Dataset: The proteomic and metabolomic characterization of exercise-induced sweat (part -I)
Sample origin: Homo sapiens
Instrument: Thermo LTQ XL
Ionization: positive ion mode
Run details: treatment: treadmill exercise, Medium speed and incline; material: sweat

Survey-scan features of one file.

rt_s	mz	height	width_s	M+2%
55	409.149	2.3e5	6	-
56	267.193	5.7e6	4	-
56	268.197	1.3e6	4	-
56	96.044	1.5e5	5	-
58	74.060	1.6e5	4	-
60	371.327	1.8e5	6	-
61	102.127	2.9e5	5	-
63	90.055	1.5e5	2	-
63	186.883	1.5e5	1	-
65	235.119	2.1e5	5	-
66	139.050	2.2e7	4	-
68	136.048	1.9e5	2	-
68	227.125	3.2e5	2	-
69	87.091	1.8e5	4	-
69	371.326	1.5e5	14	-
69	118.122	3.5e5	2	-
69	114.066	1.5e6	3	-
69	343.295	1.1e6	6	-
69	118.086	4.0e5	7	-
70	116.070	2.2e5	14	-
71	90.055	3.4e5	3	-
71	74.060	1.5e5	11	-
72	273.169	1.7e5	2	-
73	74.096	1.6e6	21	-
75	285.046	1.8e5	3	-
77	104.107	1.1e7	2	-
78	90.055	1.4e5	4	-
80	344.297	1.9e5	3	-
81	326.253	1.7e5	1	-
81	181.038	1.4e5	1	-
82	301.285	1.8e5	4	-
83	150.112	5.2e5	2	-
85	181.037	1.4e5	3	-
85	90.091	3.7e6	2	-
86	72.081	1.7e5	3	-
89	177.043	5.8e5	6	-
89	285.047	3.1e5	7	-
89	287.044	2.1e5	6	-
89	181.038	2.0e5	4	-
90	179.040	5.9e5	8	-
90	74.060	1.6e5	41	-
91	283.050	1.9e5	4	-
92	186.880	1.7e5	2	-
95	186.869	1.5e5	5	-
96	104.107	1.6e5	7	-
98	87.091	1.4e5	2	-
101	273.167	1.2e6	1	-
101	331.209	9.5e5	2	-
101	251.185	3.3e5	26	-
101	104.107	3.3e5	1	-
101	87.091	1.5e5	6	-
102	309.227	1.7e5	5	-
104	186.873	1.9e5	4	-
105	116.070	1.4e5	25	-
124	88.075	2.8e5	77	-
126	186.877	1.5e5	2	-
133	116.070	1.6e5	17	-
135	126.022	1.8e5	3	-
136	74.096	1.6e6	77	-
136	331.209	1.2e6	1	-
136	273.167	8.5e5	1	-
140	87.091	1.6e5	6	-
141	251.187	1.8e5	2	-
143	100.112	4.0e5	75	-
146	87.092	1.8e5	4	-
153	251.185	2.0e5	12	-
154	273.167	4.8e5	4	-
154	116.089	1.7e5	5	-
155	186.871	1.4e5	3	-
156	182.160	2.0e5	9	-
156	115.086	2.6e6	12	-
156	74.060	1.6e5	18	-
163	409.148	1.5e5	2	-
165	74.060	1.5e5	8	-
168	409.149	1.6e5	6	-
170	427.162	2.0e5	2	-
170	118.086	5.9e5	9	-
170	427.157	2.2e5	4	-
171	116.070	1.7e5	30	-
172	186.870	1.8e5	2	-
172	120.080	1.4e5	2	-
172	176.113	9.8e6	8	-
172	132.102	6.0e6	17	-
172	166.086	2.3e6	8	-
173	175.110	7.6e5	8	-
173	133.105	4.4e5	11	-
173	174.014	1.5e5	1	-
173	86.096	5.7e5	17	-
173	167.089	2.1e5	8	-
174	273.167	1.9e5	1	-
174	138.116	6.1e5	16	-
174	129.104	4.9e5	8	-
176	331.209	2.1e5	1	-
176	186.876	1.6e5	2	-
178	409.147	1.9e5	1	-
180	273.167	5.9e5	1	-
180	251.185	2.1e5	9	-
180	116.070	1.8e5	15	-
181	92.110	1.1e6	17	-
181	139.119	1.4e7	17	-
182	427.159	2.3e5	14	-
182	62.060	2.4e5	10	-
184	251.185	1.5e5	7	-
185	409.147	1.6e5	2	-
187	409.152	1.8e5	7	-
189	409.150	1.5e5	3	-
190	195.123	1.6e5	2	-
191	251.184	1.5e5	4	-
193	251.186	1.5e5	1	-
198	186.876	1.6e5	2	-
199	122.081	1.5e5	14	-
201	116.070	1.6e5	6	-
201	74.060	1.5e5	15	-
202	155.069	3.0e5	7	-
202	150.058	4.4e5	8	-
202	409.146	2.2e5	1	-
203	109.063	1.7e5	9	-
203	158.068	2.8e5	8	-
203	138.048	4.2e5	7	-
204	156.072	6.1e6	8	-
208	116.070	1.4e5	3	-
208	204.123	1.9e5	7	-
209	251.185	1.4e5	1	-
211	273.167	1.3e6	1	-
211	331.209	8.6e5	1	-
216	205.097	1.6e6	8	-
216	409.149	1.8e5	4	-
217	74.060	1.4e5	8	-
217	186.872	1.6e5	2	-
217	206.101	2.1e5	7	-
218	188.070	3.0e5	7	-
218	427.160	1.6e5	3	-
219	124.100	5.7e6	8	-
219	118.086	3.8e6	8	-
219	72.081	3.8e5	8	-
219	123.096	1.4e5	4	-
220	74.060	1.6e5	11	-
221	77.091	4.9e5	7	-
222	117.073	3.2e5	5	-
223	122.084	9.8e6	8	-
223	75.075	2.0e5	6	-
223	70.065	1.8e5	8	-
224	121.081	3.0e5	8	-
224	116.070	4.9e6	8	-
228	186.870	1.5e5	1	-
228	292.845	1.5e5	1	-
232	124.922	1.7e5	3	-
233	80.986	1.4e5	6	-
235	79.989	2.7e7	28	-
235	81.988	2.3e6	27	-
235	122.924	9.6e5	18	-
235	206.886	6.5e5	19	-
235	290.847	4.7e5	13	-
236	292.845	1.8e5	1	-
236	208.883	1.7e5	8	-
237	80.993	6.5e5	24	-
243	347.182	1.5e5	2	-
245	289.141	1.9e5	7	-
248	290.849	1.6e5	2	-
250	186.872	1.6e5	2	-
253	182.081	5.7e5	18	-
255	289.141	2.0e5	1	-
255	192.108	1.6e6	21	-
257	289.142	1.5e5	5	-
258	74.060	1.6e5	10	-
261	105.042	1.6e5	5	-
266	186.878	1.6e5	2	-
271	273.167	1.9e5	2	-
271	242.925	2.1e5	3	-
273	64.005	1.6e5	2	-
274	64.016	1.0e8	20	-
274	136.982	2.9e5	9	-
274	106.039	1.9e5	7	-
274	363.930	1.8e5	2	-
274	78.031	1.7e5	2	-
275	90.976	7.1e6	17	-
275	132.003	1.9e6	13	-
275	159.967	3.0e5	16	-
275	294.939	3.8e6	18	-
275	227.955	5.8e5	15	-
276	106.045	1.0e6	18	-
277	64.012	1.2e6	2	-
277	430.913	1.6e6	16	-
277	65.013	4.4e5	16	-
277	295.942	2.0e5	13	-
277	105.042	2.1e7	19	-
277	64.020	1.0e6	3	-
278	65.019	2.3e6	19	-
279	64.042	1.6e5	1	-
279	498.900	7.5e5	16	-
280	226.951	1.4e7	19	-
280	158.964	1.1e7	19	-
280	362.926	3.4e6	17	-
280	64.025	2.8e5	1	-
281	228.956	2.3e5	6	-
282	199.991	2.2e5	16	-
282	78.031	1.5e5	4	-
282	363.928	2.2e5	6	-
283	116.070	1.6e5	5	-
283	64.026	1.6e5	3	-
284	64.009	4.2e5	6	-
284	64.025	1.8e5	2	-
286	295.943	2.1e5	2	-
287	64.020	5.3e5	2	-
287	186.873	1.8e5	1	-
289	64.010	4.2e5	1	-
289	64.020	5.1e5	4	-
290	64.024	1.6e5	2	-
290	64.009	2.2e5	1	-
291	64.010	3.0e5	1	-
293	64.020	3.2e5	2	-
295	64.021	2.1e5	3	-
297	64.010	2.0e5	1	-
298	186.884	1.5e5	2	-
300	81.988	1.5e5	18	-
302	87.091	1.7e5	1	-
303	65.013	1.5e5	2	-
304	64.019	1.7e5	3	-
304	115.086	2.6e5	21	-
314	139.119	2.4e5	26	-
315	120.065	1.7e5	10	-
316	87.092	1.9e5	3	-
317	186.870	1.5e5	1	-
318	186.872	1.8e5	2	-
321	186.872	1.6e5	2	-
326	162.112	3.0e5	6	-
328	90.055	2.3e6	4	-
328	94.062	1.1e6	4	-
333	186.866	1.5e5	1	-
337	90.977	1.5e5	2	-
338	195.123	1.4e5	6	-
341	186.877	1.5e5	2	-
345	132.076	1.5e5	3	-
345	150.014	2.8e5	6	-
345	72.080	1.4e5	8	-
346	106.049	1.4e6	2	-
346	133.060	5.0e5	3	-
346	110.056	2.2e5	2	-
348	186.869	1.5e5	1	-
349	147.076	2.8e5	3	-
351	195.122	1.5e5	11	-
352	139.119	1.7e5	11	-
352	75.099	1.4e5	4	-
355	76.039	6.0e5	4	-
355	186.872	1.5e5	2	-
357	195.123	1.4e5	4	-
359	226.951	1.9e5	7	-
360	72.081	1.5e5	1	-
362	75.100	1.5e5	4	-
362	251.185	1.4e5	6	-
363	267.110	1.7e5	2	-
365	173.092	1.4e5	3	-
366	72.081	2.0e5	13	-
366	139.119	1.6e5	6	-
368	75.100	1.7e5	16	-
369	139.119	1.7e5	8	-
373	87.091	2.7e5	11	-
376	86.096	1.6e5	2	-
377	124.087	1.5e5	2	-
378	198.085	5.3e5	2	-
378	176.103	8.4e6	2	-
378	186.868	1.7e5	2	-
379	159.076	1.3e6	2	-
384	186.865	1.6e5	2	-
385	124.087	1.8e5	5	-
385	75.100	1.7e5	5	-
386	153.070	1.9e5	1	-
386	136.063	2.4e5	2	-
386	154.074	3.8e6	2	-
386	148.060	1.9e6	2	-
387	86.096	1.5e5	10	-
388	186.891	1.4e5	1	-
388	72.081	1.5e5	6	-
391	156.077	3.5e6	4	-
391	164.084	1.6e5	2	-
391	165.088	2.5e6	6	-
391	157.080	2.4e5	4	-
392	139.119	1.6e5	9	-
392	90.091	2.1e5	3	-
393	251.185	1.5e5	4	-
393	186.871	1.8e5	2	-
394	124.087	1.5e5	3	-
395	139.055	4.1e5	2	-
395	134.044	4.0e5	2	-
398	90.055	1.8e5	14	-
399	116.070	2.1e5	17	-
399	186.879	1.7e5	1	-
400	124.087	1.5e5	3	-
402	90.055	1.8e5	2	-
403	86.096	1.6e5	5	-
403	139.119	1.7e5	9	-
404	251.184	1.8e5	10	-
404	124.086	1.5e5	6	-
405	186.884	1.6e5	3	-
408	72.081	1.6e5	21	-
409	75.100	1.7e5	8	-
409	186.868	2.0e5	3	-
409	86.096	1.7e5	4	-
417	72.080	1.4e5	4	-
417	251.185	1.4e5	2	-
417	124.087	1.6e5	2	-
418	86.096	1.5e5	7	-
419	139.119	1.7e5	15	-
419	186.867	1.9e5	2	-
420	75.100	1.7e5	21	-
421	124.087	1.6e5	2	-
421	251.185	2.1e5	2	-
423	186.875	1.8e5	2	-
425	73.076	1.6e5	3	-
425	186.867	1.7e5	2	-
425	186.877	2.0e5	2	-
426	72.080	1.6e5	4	-
427	124.086	1.4e5	2	-
428	86.096	1.6e5	10	-
429	186.875	1.7e5	2	-
429	90.055	2.1e5	28	-
430	72.080	1.5e5	6	-
431	251.185	1.9e5	11	-
431	186.879	1.9e5	1	-
431	139.119	1.4e5	2	-
432	175.119	8.1e5	3	-
432	184.122	2.4e5	2	-
432	207.109	1.8e5	3	-
433	185.127	7.6e6	2	-
433	249.045	1.4e6	3	-
433	369.247	2.4e5	2	-
436	186.873	1.8e5	2	-
436	139.119	1.7e5	3	-
437	186.877	1.7e5	2	-
437	90.055	2.0e5	16	-
438	86.096	1.6e5	7	-
438	251.184	1.4e5	4	-
439	72.081	1.6e5	4	-
440	124.087	1.5e5	4	-
440	83.060	1.5e5	3	-
441	124.087	1.9e5	1	-
441	155.127	6.7e6	3	-
441	185.127	5.2e5	3	-
441	137.103	5.0e5	2	-
441	154.124	2.2e5	2	-
442	130.086	2.4e5	3	-
442	147.113	2.4e6	2	-
442	75.100	1.5e5	4	-
443	79.989	6.1e5	75	-
444	87.091	2.0e5	12	-
445	90.091	2.0e5	18	-
446	133.097	3.6e6	3	-
446	115.086	7.0e5	3	-
446	116.070	6.5e5	3	-
446	70.065	1.6e5	2	-
447	139.119	1.4e5	2	-
448	124.087	1.7e5	3	-
449	87.091	2.0e5	9	-
450	86.096	1.9e5	8	-
450	124.086	1.8e5	2	-
450	186.886	1.7e5	2	-
450	139.119	1.5e5	4	-
452	186.861	2.1e5	1	-
453	251.185	1.5e5	1	-
456	72.080	1.5e5	5	-
457	90.091	2.0e5	5	-
457	186.870	2.0e5	2	-
459	75.100	2.0e5	19	-
460	186.850	1.7e5	2	-
463	90.091	1.8e5	6	-
464	251.185	1.8e5	3	-
465	139.119	1.8e5	3	-
465	186.875	2.1e5	1	-
466	72.080	2.1e5	6	-
467	75.100	1.6e5	2	-
467	87.091	2.5e5	23	-
468	86.096	1.8e5	2	-
468	195.122	3.9e5	5	-
469	186.875	1.9e5	2	-
472	90.091	1.8e5	5	-
472	186.853	1.7e5	1	-
475	186.868	1.6e5	2	-
477	90.091	1.9e5	8	-
480	186.870	1.7e5	1	-
481	251.185	1.9e5	11	-
482	72.080	1.6e5	2	-
483	139.119	1.5e5	3	-
484	86.096	2.1e5	13	-
484	72.080	1.6e5	7	-
485	75.100	2.2e5	10	-
489	90.091	2.1e5	20	-
490	116.070	2.4e5	8	-
490	75.100	1.5e5	1	-
497	75.100	1.8e5	12	-
497	186.878	1.6e5	1	-
497	124.086	1.5e5	4	-
498	72.080	1.6e5	1	-
498	251.185	1.9e5	2	-
498	139.119	1.7e5	6	-
499	151.035	5.1e5	8	-
499	86.096	1.7e5	3	-
500	83.060	1.4e5	1	-
503	186.865	1.7e5	1	-
504	251.185	2.0e5	5	-
505	86.096	1.4e5	4	-
